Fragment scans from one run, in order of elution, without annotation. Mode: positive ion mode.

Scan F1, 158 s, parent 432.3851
#Product m/z | Intensity
97.979 | 212
133.081 | 260
165.056 | 188
176.025 | 254
177.109 | 182
181.042 | 266
203.071 | 236
249.049 | 230
250.071 | 327
255.121 | 333
264.223 | 272
281.109 | 266
324.013 | 285
346.329 | 224
366.069 | 327
371.234 | 309
372.220 | 194
398.837 | 182
407.326 | 194
415.254 | 999
416.241 | 309
430.207 | 200

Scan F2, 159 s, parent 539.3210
#Product m/z | Intensity
154.005 | 584
175.037 | 713
192.108 | 597
196.992 | 649
266.096 | 545
267.061 | 597
267.162 | 532
272.808 | 428
283.168 | 999
285.100 | 532
297.172 | 739
348.146 | 532
375.145 | 454
418.000 | 441
441.067 | 454
446.016 | 519
450.080 | 623
455.071 | 688
507.485 | 713
508.001 | 558
536.292 | 506
537.477 | 610

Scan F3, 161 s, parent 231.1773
#Product m/z | Intensity
113.960 | 457
115.962 | 308
118.944 | 266
126.918 | 563
128.957 | 372
130.035 | 266
151.076 | 308
151.945 | 638
154.994 | 287
155.128 | 521
157.082 | 946
169.086 | 244
173.081 | 553
177.101 | 404
182.071 | 521
185.115 | 414
187.972 | 340
200.051 | 542
211.131 | 340
213.106 | 999
213.921 | 595
214.113 | 489

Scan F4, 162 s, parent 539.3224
#Product m/z | Intensity
103.054 | 999
137.056 | 868
181.055 | 639
209.040 | 622
211.102 | 671
233.007 | 606
249.077 | 688
267.126 | 639
291.115 | 868
294.096 | 704
305.086 | 688
339.032 | 819
345.137 | 884
405.072 | 622
430.083 | 721
433.515 | 770
456.889 | 704
498.497 | 753
507.507 | 671
537.071 | 671
537.154 | 639
537.237 | 622

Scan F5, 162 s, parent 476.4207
#Product m/z | Intensity
228.951 | 901
229.015 | 803
243.302 | 979
265.141 | 960
267.166 | 921
277.057 | 960
277.100 | 960
311.061 | 921
317.148 | 784
327.021 | 960
339.160 | 999
354.014 | 784
365.117 | 842
370.272 | 979
376.080 | 921
377.142 | 921
387.063 | 764
429.274 | 784
459.275 | 862
461.160 | 842
462.298 | 764
466.105 | 764

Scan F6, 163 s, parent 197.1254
#Product m/z | Intensity
97.099 | 781
126.969 | 999
153.046 | 872
158.975 | 926
162.850 | 109
180.953 | 617
195.067 | 980
195.125 | 781

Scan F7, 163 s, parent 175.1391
#Product m/z | Intensity
100.114 | 615
107.020 | 494
111.086 | 637
128.957 | 494
129.117 | 494
132.004 | 351
141.956 | 483
157.084 | 966
157.998 | 505
158.136 | 318
158.960 | 494
159.948 | 406
173.075 | 999

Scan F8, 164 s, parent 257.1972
#Product m/z | Intensity
99.043 | 878
103.056 | 706
109.102 | 706
149.128 | 569
151.823 | 517
163.147 | 930
174.984 | 741
181.090 | 672
182.125 | 758
191.821 | 396
191.917 | 172
194.001 | 637
195.139 | 947
196.102 | 534
223.047 | 620
229.147 | 706
239.145 | 585
242.173 | 758
255.137 | 999
255.229 | 241

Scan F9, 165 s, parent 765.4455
#Product m/z | Intensity
169.024 | 617
210.972 | 675
217.087 | 646
235.101 | 705
338.992 | 602
364.118 | 646
379.006 | 617
401.153 | 749
425.133 | 632
439.196 | 573
440.135 | 646
450.080 | 587
491.225 | 602
499.062 | 587
499.191 | 587
535.288 | 661
575.209 | 632
595.626 | 720
603.201 | 573
603.719 | 999
673.562 | 632
674.187 | 632

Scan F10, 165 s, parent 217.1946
#Product m/z | Intensity
116.977 | 999
133.925 | 934
145.074 | 999
151.076 | 409
157.119 | 671
162.059 | 688
167.082 | 721
176.940 | 868
187.132 | 541
187.925 | 606
201.079 | 590

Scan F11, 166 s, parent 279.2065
#Product m/z | Intensity
105.067 | 484
122.849 | 749
147.046 | 577
181.104 | 842
185.013 | 530
201.094 | 827
211.067 | 609
215.108 | 952
219.024 | 999
219.168 | 593
221.070 | 671
221.120 | 593
225.108 | 609
235.049 | 577
237.091 | 749
243.159 | 500
245.121 | 686
256.085 | 812
258.085 | 718
263.090 | 702
267.097 | 842
277.114 | 952

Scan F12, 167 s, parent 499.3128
#Product m/z | Intensity
123.047 | 459
129.061 | 459
131.087 | 436
143.035 | 494
153.019 | 999
198.983 | 597
199.056 | 459
209.086 | 436
211.088 | 597
235.089 | 459
239.087 | 517
244.007 | 459
285.104 | 471
295.072 | 448
297.145 | 436
310.048 | 471
310.297 | 448
316.072 | 494
320.103 | 517
339.135 | 471
411.231 | 459
496.319 | 540

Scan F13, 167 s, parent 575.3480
#Product m/z | Intensity
123.039 | 931
132.085 | 745
167.064 | 999
181.048 | 796
185.091 | 830
185.996 | 830
191.012 | 864
191.064 | 745
221.999 | 711
287.052 | 694
352.100 | 931
384.188 | 711
401.042 | 711
417.138 | 897
426.090 | 948
437.098 | 728
465.792 | 779
483.521 | 864
528.172 | 847
534.189 | 982
542.179 | 694
548.288 | 762

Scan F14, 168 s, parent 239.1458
#Product m/z | Intensity
107.086 | 737
128.073 | 753
152.999 | 295
154.955 | 279
159.040 | 884
169.161 | 622
170.978 | 672
174.075 | 999
175.079 | 590
186.072 | 737
187.083 | 705
190.116 | 655
201.076 | 229
202.776 | 262
213.078 | 819
219.095 | 639
220.109 | 639
221.090 | 819
223.865 | 770
237.149 | 475

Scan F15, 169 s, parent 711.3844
#Product m/z | Intensity
129.067 | 999
243.125 | 792
256.983 | 735
257.877 | 961
294.830 | 754
298.109 | 603
318.272 | 697
342.146 | 622
363.909 | 678
389.149 | 980
428.718 | 942
521.925 | 603
523.103 | 603
535.145 | 848
545.203 | 792
554.558 | 792
560.252 | 603
619.490 | 641
628.142 | 697
656.124 | 942
707.282 | 622
707.557 | 961

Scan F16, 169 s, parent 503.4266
#Product m/z | Intensity
111.046 | 799
131.078 | 553
133.087 | 676
156.950 | 553
177.115 | 815
178.117 | 999
261.919 | 492
283.161 | 784
286.018 | 522
287.025 | 615
321.093 | 538
327.201 | 799
331.045 | 507
336.213 | 522
387.236 | 676
407.101 | 492
415.287 | 522
422.029 | 753
452.168 | 676
459.261 | 830
484.137 | 692
485.290 | 738

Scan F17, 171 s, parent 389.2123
#Product m/z | Intensity
135.079 | 781
149.026 | 999
167.064 | 359
219.062 | 546
227.158 | 656
252.917 | 422
285.147 | 531
295.193 | 562
309.159 | 937
331.980 | 609
335.182 | 343
355.134 | 718

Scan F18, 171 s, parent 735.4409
#Product m/z | Intensity
137.066 | 852
175.045 | 917
183.058 | 802
245.040 | 737
372.120 | 737
375.154 | 704
389.149 | 868
475.152 | 753
540.086 | 655
571.869 | 721
605.197 | 606
619.183 | 622
638.070 | 688
672.773 | 622
673.144 | 639
675.149 | 671
706.827 | 688
719.281 | 852
721.551 | 983
732.609 | 721
733.325 | 770
733.390 | 999

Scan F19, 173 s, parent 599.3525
#Product m/z | Intensity
151.037 | 619
156.054 | 633
181.051 | 662
205.045 | 662
207.051 | 563
265.101 | 577
267.126 | 591
306.109 | 746
308.051 | 676
315.114 | 732
343.126 | 887
354.066 | 633
399.147 | 591
405.196 | 999
409.107 | 577
435.149 | 605
445.054 | 605
446.104 | 704
483.188 | 704
490.983 | 845
557.416 | 676
565.180 | 662

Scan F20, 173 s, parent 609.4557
#Product m/z | Intensity
119.050 | 802
154.064 | 549
177.049 | 690
181.048 | 633
225.051 | 661
236.036 | 549
275.054 | 802
302.277 | 549
307.101 | 563
323.182 | 760
344.979 | 549
367.101 | 577
372.039 | 563
372.101 | 535
385.156 | 633
398.182 | 647
423.150 | 633
432.223 | 535
491.111 | 619
567.775 | 816
580.064 | 591
594.631 | 999

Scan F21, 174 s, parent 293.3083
#Product m/z | Intensity
97.969 | 596
117.997 | 757
140.108 | 661
142.126 | 774
158.119 | 902
160.133 | 999
161.133 | 564
171.032 | 677
188.108 | 838
188.971 | 725
193.000 | 725
208.988 | 564
235.981 | 596
243.103 | 612
246.156 | 709
251.006 | 596
260.100 | 564
261.157 | 693
265.078 | 741
273.239 | 902
274.167 | 693
274.213 | 580

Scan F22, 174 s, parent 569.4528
#Product m/z | Intensity
135.053 | 944
181.050 | 636
181.991 | 853
184.991 | 690
205.055 | 672
218.159 | 708
250.106 | 763
250.912 | 817
255.025 | 708
283.155 | 654
307.172 | 853
309.159 | 781
313.167 | 999
365.133 | 781
371.123 | 690
377.196 | 817
407.185 | 690
474.069 | 835
477.102 | 726
545.957 | 890
550.326 | 726
567.178 | 817

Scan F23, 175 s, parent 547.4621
#Product m/z | Intensity
131.076 | 278
133.083 | 291
177.109 | 468
181.052 | 291
205.049 | 538
213.073 | 272
239.026 | 329
267.191 | 266
268.331 | 367
276.032 | 253
291.115 | 272
309.197 | 253
321.147 | 253
322.093 | 259
353.232 | 266
415.235 | 272
440.967 | 341
459.270 | 253
466.088 | 266
502.152 | 291
526.997 | 266
545.201 | 999

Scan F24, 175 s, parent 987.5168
#Product m/z | Intensity
162.032 | 133
234.111 | 149
249.109 | 112
253.088 | 120
290.050 | 104
298.006 | 104
337.013 | 114
343.097 | 191
345.023 | 101
431.178 | 122
444.542 | 120
475.116 | 149
502.134 | 159
504.160 | 112
505.131 | 999
506.135 | 345
506.710 | 112
507.140 | 242
508.167 | 114
528.593 | 133
639.076 | 130
745.173 | 112

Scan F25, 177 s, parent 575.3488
#Product m/z | Intensity
123.039 | 513
212.982 | 555
220.106 | 527
290.928 | 555
291.078 | 597
291.156 | 680
296.058 | 555
314.132 | 555
323.150 | 500
360.150 | 541
367.124 | 527
393.139 | 541
409.022 | 694
439.038 | 569
443.175 | 500
484.948 | 791
489.045 | 680
503.093 | 929
508.593 | 708
526.504 | 555
527.006 | 597
573.236 | 999

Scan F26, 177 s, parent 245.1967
#Product m/z | Intensity
99.081 | 999
125.100 | 446
201.986 | 829
207.854 | 871
228.130 | 659
241.029 | 786

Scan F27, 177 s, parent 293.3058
#Product m/z | Intensity
100.070 | 184
118.998 | 282
129.029 | 246
140.108 | 220
143.034 | 205
160.133 | 999
161.075 | 241
161.139 | 230
162.013 | 323
164.980 | 184
218.077 | 241
219.100 | 215
221.108 | 225
231.064 | 251
234.129 | 149
252.082 | 195
259.260 | 159
272.946 | 169
273.207 | 410
274.958 | 225
283.878 | 138
291.078 | 184

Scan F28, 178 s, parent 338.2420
#Product m/z | Intensity
130.082 | 652
147.108 | 652
200.995 | 749
209.063 | 999
217.088 | 527
226.975 | 486
259.975 | 402
272.966 | 375
276.042 | 860
277.110 | 444
281.019 | 569
295.200 | 569
297.100 | 597
299.695 | 694
300.122 | 736
303.184 | 624
306.202 | 430
307.067 | 444
308.086 | 472
309.106 | 416
319.103 | 860
323.114 | 375

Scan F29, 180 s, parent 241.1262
#Product m/z | Intensity
116.932 | 500
120.023 | 741
131.003 | 741
139.039 | 854
149.145 | 661
158.973 | 693
159.061 | 564
169.920 | 419
170.975 | 644
177.979 | 596
179.813 | 371
181.049 | 661
188.790 | 435
189.168 | 902
200.967 | 371
201.026 | 999
220.966 | 838
220.998 | 612
225.150 | 677
239.056 | 661
239.084 | 564
239.127 | 532

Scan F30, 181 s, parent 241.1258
#Product m/z | Intensity
95.094 | 268
109.073 | 251
109.107 | 257
117.070 | 285
123.118 | 262
147.867 | 312
149.092 | 234
161.095 | 240
179.104 | 195
181.048 | 999
181.093 | 240
182.053 | 240
193.041 | 246
199.129 | 262
203.096 | 229
221.058 | 301
223.166 | 195
223.907 | 262
225.066 | 279
225.147 | 296
239.053 | 307
239.130 | 212

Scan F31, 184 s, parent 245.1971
#Product m/z | Intensity
94.068 | 333
152.859 | 488
153.995 | 262
155.106 | 512
169.063 | 571
171.104 | 999
171.129 | 631
172.109 | 654
174.040 | 345
185.037 | 654
189.112 | 595
196.998 | 476
201.136 | 381
205.086 | 476
206.004 | 226
208.129 | 619
214.195 | 428
223.038 | 464
226.256 | 631
226.933 | 619
227.127 | 535
228.136 | 345

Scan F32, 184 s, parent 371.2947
#Product m/z | Intensity
91.055 | 183
96.866 | 227
133.099 | 362
137.096 | 367
149.133 | 444
167.875 | 208
179.030 | 270
179.085 | 179
191.146 | 999
209.080 | 174
209.147 | 203
210.160 | 212
231.139 | 174
233.104 | 193
240.970 | 193
280.033 | 179
305.089 | 203
309.089 | 188
335.187 | 261
349.178 | 193
355.213 | 208
369.225 | 290

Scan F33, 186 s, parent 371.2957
#Product m/z | Intensity
115.040 | 454
133.099 | 777
151.071 | 454
163.145 | 474
173.131 | 565
188.086 | 525
196.119 | 444
209.151 | 999
214.166 | 464
236.146 | 474
288.061 | 515
290.942 | 454
292.342 | 626
310.084 | 515
312.885 | 494
319.092 | 464
349.193 | 676
349.703 | 646
355.157 | 545
360.720 | 484
369.143 | 504
369.231 | 919

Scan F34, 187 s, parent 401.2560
#Product m/z | Intensity
129.061 | 421
131.085 | 357
151.034 | 350
167.068 | 542
169.071 | 371
221.057 | 342
234.016 | 364
247.094 | 385
259.074 | 385
265.078 | 514
272.134 | 535
291.096 | 350
321.107 | 350
326.083 | 342
330.107 | 457
331.124 | 999
331.179 | 392
352.127 | 350
360.339 | 364
363.033 | 400
383.148 | 999
384.152 | 564

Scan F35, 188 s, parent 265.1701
#Product m/z | Intensity
80.944 | 326
91.053 | 304
115.050 | 724
129.067 | 290
142.072 | 311
143.189 | 290
169.954 | 456
183.045 | 449
190.059 | 550
192.042 | 348
203.063 | 348
205.087 | 898
214.116 | 297
214.786 | 319
217.077 | 333
219.100 | 630
235.095 | 391
245.055 | 290
245.136 | 319
247.034 | 333
249.137 | 348
263.122 | 999

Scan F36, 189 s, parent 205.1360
#Product m/z | Intensity
113.062 | 533
116.056 | 511
117.070 | 389
132.046 | 244
145.067 | 566
155.061 | 333
171.100 | 999
172.106 | 411
183.050 | 633
187.080 | 189
189.083 | 255
190.057 | 932
202.898 | 400

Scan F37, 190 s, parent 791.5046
#Product m/z | Intensity
110.069 | 282
174.895 | 224
231.996 | 340
236.014 | 384
245.065 | 288
267.110 | 269
297.100 | 237
308.956 | 269
369.950 | 224
395.210 | 237
434.140 | 275
441.129 | 224
463.158 | 230
558.177 | 269
583.067 | 275
594.296 | 250
599.264 | 340
603.207 | 999
604.230 | 288
605.196 | 256
738.317 | 243
787.426 | 269

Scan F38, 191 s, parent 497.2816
#Product m/z | Intensity
107.046 | 999
133.081 | 365
139.043 | 309
162.941 | 388
174.025 | 317
181.049 | 373
184.999 | 404
206.073 | 380
216.083 | 483
225.016 | 373
265.144 | 317
269.136 | 373
281.157 | 357
289.115 | 333
299.158 | 333
317.042 | 388
327.939 | 317
337.188 | 373
401.695 | 373
430.079 | 373
440.486 | 317
497.286 | 420

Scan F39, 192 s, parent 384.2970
#Product m/z | Intensity
99.059 | 552
128.873 | 428
133.079 | 361
141.031 | 523
181.042 | 390
188.103 | 419
207.094 | 390
258.079 | 504
276.147 | 409
292.083 | 571
327.061 | 514
327.190 | 400
333.196 | 457
335.131 | 428
342.021 | 514
351.189 | 371
365.163 | 419
372.362 | 476
373.205 | 999
373.709 | 542
381.187 | 428
381.719 | 438

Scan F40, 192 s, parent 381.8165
#Product m/z | Intensity
151.078 | 645
163.112 | 532
165.125 | 612
176.911 | 677
211.116 | 983
213.107 | 741
228.118 | 999
229.919 | 725
235.077 | 564
241.109 | 822
243.116 | 628
265.934 | 709
271.135 | 709
286.270 | 661
325.081 | 645
331.227 | 612
336.184 | 757
345.703 | 774
359.048 | 709
363.196 | 661
373.214 | 918
379.173 | 741

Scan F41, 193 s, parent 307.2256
#Product m/z | Intensity
121.144 | 487
141.968 | 578
145.048 | 420
153.068 | 539
153.953 | 420
155.106 | 565
156.173 | 526
170.014 | 618
182.053 | 999
200.203 | 487
200.998 | 447
211.117 | 644
219.101 | 512
229.141 | 500
247.091 | 473
258.860 | 605
263.125 | 855
270.107 | 776
290.142 | 552
291.098 | 723
305.117 | 552
305.152 | 618

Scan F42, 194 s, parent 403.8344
#Product m/z | Intensity
133.084 | 872
137.059 | 529
169.055 | 500
200.026 | 617
204.050 | 627
232.121 | 881
242.995 | 490
244.085 | 392
251.060 | 392
255.010 | 421
299.114 | 490
330.159 | 441
342.183 | 490
351.197 | 392
375.097 | 490
384.730 | 460
385.246 | 509
393.258 | 421
395.219 | 999
395.730 | 509
401.133 | 500
401.217 | 627

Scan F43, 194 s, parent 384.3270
#Product m/z | Intensity
133.087 | 735
181.050 | 735
195.037 | 647
201.130 | 999
226.924 | 588
243.147 | 588
286.160 | 676
286.695 | 573
292.196 | 559
294.964 | 529
325.196 | 647
329.086 | 852
329.173 | 705
337.064 | 632
350.306 | 573
351.059 | 661
359.094 | 647
359.207 | 705
361.927 | 632
371.226 | 573
381.226 | 676
382.116 | 544

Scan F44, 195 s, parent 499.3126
#Product m/z | Intensity
138.130 | 548
163.107 | 621
169.066 | 682
173.076 | 999
177.065 | 548
225.150 | 572
233.040 | 548
317.084 | 755
350.109 | 524
360.098 | 633
384.192 | 585
395.233 | 500
396.120 | 548
403.460 | 524
407.153 | 572
416.128 | 524
419.096 | 585
443.276 | 500
457.145 | 548
497.086 | 560
497.157 | 694
497.228 | 548

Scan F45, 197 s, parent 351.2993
#Product m/z | Intensity
85.868 | 963
151.047 | 856
210.066 | 839
212.930 | 696
218.957 | 767
223.122 | 714
229.214 | 660
248.755 | 999
259.058 | 785
262.922 | 660
279.152 | 731
287.039 | 749
291.115 | 714
305.093 | 821
313.115 | 678
329.065 | 642
333.204 | 714
336.221 | 625
348.908 | 731
349.109 | 678
349.191 | 821
349.231 | 749

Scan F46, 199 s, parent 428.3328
#Product m/z | Intensity
113.060 | 688
188.095 | 721
199.034 | 721
210.115 | 622
223.059 | 622
226.086 | 688
251.041 | 671
255.124 | 934
267.126 | 819
271.105 | 819
279.075 | 754
281.063 | 639
320.673 | 901
327.227 | 721
336.115 | 721
380.073 | 770
401.066 | 704
407.041 | 999
417.261 | 770
417.742 | 852
425.252 | 688
426.256 | 819

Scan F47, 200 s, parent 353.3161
#Product m/z | Intensity
105.069 | 464
117.018 | 319
140.988 | 453
156.071 | 371
174.926 | 494
193.063 | 433
227.044 | 484
234.111 | 371
278.151 | 494
289.220 | 381
291.166 | 257
297.038 | 464
306.088 | 361
313.315 | 288
316.227 | 433
335.138 | 257
350.232 | 567
351.177 | 999
351.195 | 247
351.210 | 773
351.271 | 422
351.786 | 185

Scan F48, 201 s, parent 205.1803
#Product m/z | Intensity
103.922 | 89
108.043 | 99
108.082 | 114
112.023 | 125
125.111 | 97
128.955 | 154
159.189 | 114
161.004 | 99
162.990 | 80
163.936 | 95
168.138 | 80
172.218 | 101
173.980 | 80
176.007 | 78
177.979 | 78
178.120 | 999
179.032 | 87
179.127 | 137
180.122 | 106
186.021 | 99
197.140 | 95
201.822 | 95

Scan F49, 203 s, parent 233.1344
#Product m/z | Intensity
100.974 | 908
108.951 | 381
111.050 | 599
112.992 | 309
113.958 | 763
137.131 | 581
144.964 | 871
188.958 | 854
192.994 | 962
207.965 | 745
217.181 | 617
225.096 | 999

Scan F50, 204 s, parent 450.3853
#Product m/z | Intensity
131.064 | 696
133.083 | 999
161.120 | 632
199.132 | 708
209.187 | 531
221.135 | 607
237.070 | 519
243.151 | 645
261.067 | 607
268.164 | 607
277.100 | 607
279.088 | 696
283.088 | 822
395.205 | 734
401.217 | 557
403.160 | 759
412.745 | 822
413.238 | 582
421.167 | 607
431.198 | 594
431.239 | 531
448.261 | 531

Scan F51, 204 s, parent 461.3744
#Product m/z | Intensity
124.078 | 511
133.084 | 728
164.109 | 434
166.091 | 478
188.105 | 684
232.122 | 999
235.089 | 478
243.147 | 434
261.160 | 521
267.159 | 434
274.170 | 543
289.092 | 445
309.012 | 434
309.208 | 673
357.184 | 489
363.079 | 608
379.084 | 554
392.457 | 467
445.247 | 608
446.251 | 478
458.784 | 511
459.236 | 815

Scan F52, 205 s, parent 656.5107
#Product m/z | Intensity
81.957 | 954
218.085 | 575
234.089 | 727
267.119 | 681
289.112 | 605
307.070 | 893
313.075 | 711
326.000 | 681
328.689 | 560
332.299 | 696
348.120 | 636
379.340 | 696
413.133 | 727
439.113 | 802
448.701 | 757
483.057 | 636
516.657 | 666
557.167 | 757
558.097 | 742
565.729 | 999
583.130 | 802
653.257 | 666

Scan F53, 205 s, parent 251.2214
#Product m/z | Intensity
96.029 | 536
132.121 | 536
161.060 | 621
177.001 | 511
179.997 | 524
193.993 | 487
196.058 | 694
198.994 | 548
207.045 | 609
207.103 | 572
208.123 | 585
211.938 | 511
213.072 | 694
213.157 | 560
214.903 | 572
228.025 | 633
230.073 | 500
232.145 | 609
235.981 | 536
242.093 | 524
249.106 | 560
249.142 | 999

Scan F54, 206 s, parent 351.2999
#Product m/z | Intensity
120.058 | 821
142.125 | 785
166.065 | 999
167.073 | 821
172.859 | 357
176.102 | 464
191.832 | 625
218.171 | 696
267.009 | 821
288.010 | 839
298.123 | 928
306.091 | 625
313.082 | 589
314.175 | 321
315.198 | 589
335.193 | 285
349.170 | 910
349.197 | 553

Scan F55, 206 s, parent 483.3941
#Product m/z | Intensity
133.109 | 633
144.079 | 858
210.120 | 718
222.142 | 760
232.126 | 999
257.967 | 520
275.143 | 858
276.157 | 718
298.109 | 507
298.161 | 760
299.082 | 563
304.093 | 731
325.099 | 563
353.131 | 788
361.242 | 520
383.175 | 619
437.211 | 591
450.008 | 520
461.268 | 718
472.304 | 886
481.245 | 549
481.777 | 605

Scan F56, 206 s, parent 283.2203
#Product m/z | Intensity
102.133 | 342
103.074 | 815
126.123 | 604
135.167 | 171
155.972 | 578
181.149 | 447
184.991 | 513
204.013 | 513
210.097 | 591
217.011 | 513
217.079 | 342
223.127 | 513
236.066 | 604
243.234 | 342
246.188 | 513
247.247 | 197
264.243 | 657
281.170 | 999
281.206 | 368

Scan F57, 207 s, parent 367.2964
#Product m/z | Intensity
122.080 | 622
140.042 | 589
157.100 | 655
206.005 | 999
206.922 | 704
225.099 | 589
237.027 | 835
246.934 | 753
249.112 | 589
251.121 | 868
264.052 | 770
265.081 | 589
266.259 | 638
270.820 | 622
274.992 | 638
309.168 | 638
327.000 | 720
337.112 | 818
339.652 | 655
349.175 | 655
357.196 | 589
365.189 | 622

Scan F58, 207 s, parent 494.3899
#Product m/z | Intensity
151.039 | 733
211.093 | 849
229.069 | 832
250.978 | 882
271.016 | 749
279.065 | 716
281.173 | 882
321.151 | 866
328.675 | 916
351.208 | 699
361.144 | 949
439.218 | 783
445.243 | 799
447.080 | 949
452.126 | 999
457.677 | 716
473.900 | 832
475.261 | 666
476.120 | 832
483.290 | 799
492.253 | 816
492.810 | 766

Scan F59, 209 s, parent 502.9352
#Product m/z | Intensity
133.058 | 749
139.086 | 849
177.112 | 866
188.103 | 783
233.119 | 816
265.167 | 749
329.993 | 683
374.211 | 866
410.211 | 683
415.969 | 683
438.243 | 999
443.109 | 749
453.095 | 666
458.797 | 666
463.253 | 799
480.817 | 683
483.298 | 699
485.255 | 666
485.996 | 716
501.123 | 749
501.226 | 783
501.261 | 799

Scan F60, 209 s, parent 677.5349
#Product m/z | Intensity
125.066 | 947
163.076 | 740
283.088 | 758
311.125 | 861
321.183 | 637
349.184 | 689
350.698 | 620
367.246 | 740
481.252 | 827
489.591 | 775
518.676 | 861
577.054 | 792
633.135 | 896
635.194 | 947
668.373 | 999
674.890 | 965
675.175 | 706
675.274 | 844
675.383 | 723
675.667 | 913
675.853 | 654
675.894 | 672

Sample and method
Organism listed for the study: Homo sapiens
Mass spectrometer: maXis
Study: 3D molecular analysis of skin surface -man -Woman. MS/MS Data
